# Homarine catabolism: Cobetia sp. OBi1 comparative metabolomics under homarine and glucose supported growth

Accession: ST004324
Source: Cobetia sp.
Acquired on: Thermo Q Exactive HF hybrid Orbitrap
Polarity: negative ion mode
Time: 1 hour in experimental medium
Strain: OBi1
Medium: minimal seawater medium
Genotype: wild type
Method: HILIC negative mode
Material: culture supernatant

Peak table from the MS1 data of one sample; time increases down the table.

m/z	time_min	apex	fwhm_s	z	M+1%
157.086	11.70	6.2e4	6	-	-
200.986	11.71	2.8e5	16	-	-
123.019	11.71	8.3e4	8	-	-
100.003	11.71	7.0e4	5	-	-
61.001	11.75	3.7e5	34	-	-
146.024	11.75	7.6e4	33	-	-
232.025	11.75	6.1e4	6	-	-
338.985	11.76	6.9e4	9	-	-
185.010	11.79	6.8e4	6	-	-
202.018	11.81	3.1e5	20	-	-
339.201	11.81	6.9e4	7	-	-
71.013	11.81	6.1e4	7	-	-
61.027	11.83	1.1e5	87	-	-
134.972	11.83	6.1e4	16	-	-
114.019	11.84	2.0e5	16	-	-
161.083	11.84	1.3e5	15	-	-
183.067	11.84	9.6e4	9	-	-
129.055	11.84	8.8e4	37	-	-
61.017	11.86	1.6e5	29	-	-
61.001	11.87	3.5e5	82	-	-
336.899	11.87	1.5e5	34	-	-
93.019	11.87	1.3e5	13	-	-
311.902	11.87	1.2e5	41	-	-
249.970	11.87	8.5e4	10	-	-
159.011	11.87	7.8e4	13	-	-
198.954	11.87	7.4e4	10	-	-
358.881	11.87	7.3e4	15	-	-
228.050	11.87	6.9e4	9	-	-
82.029	11.89	4.8e5	9	-	-
86.024	11.89	4.0e5	131	-	-
141.000	11.89	3.9e5	69	-	-
199.018	11.89	1.7e5	13	-	-
227.135	11.89	1.3e5	55	-	-
283.630	11.89	8.7e4	157	-	-
174.040	11.89	6.5e4	9	-	-
138.066	11.91	2.3e5	13	-	-
150.030	11.91	1.1e5	22	-	-
162.959	11.91	9.6e4	29	-	-
298.914	11.92	8.9e4	23	-	-
211.279	11.94	1.8e5	6	-	-
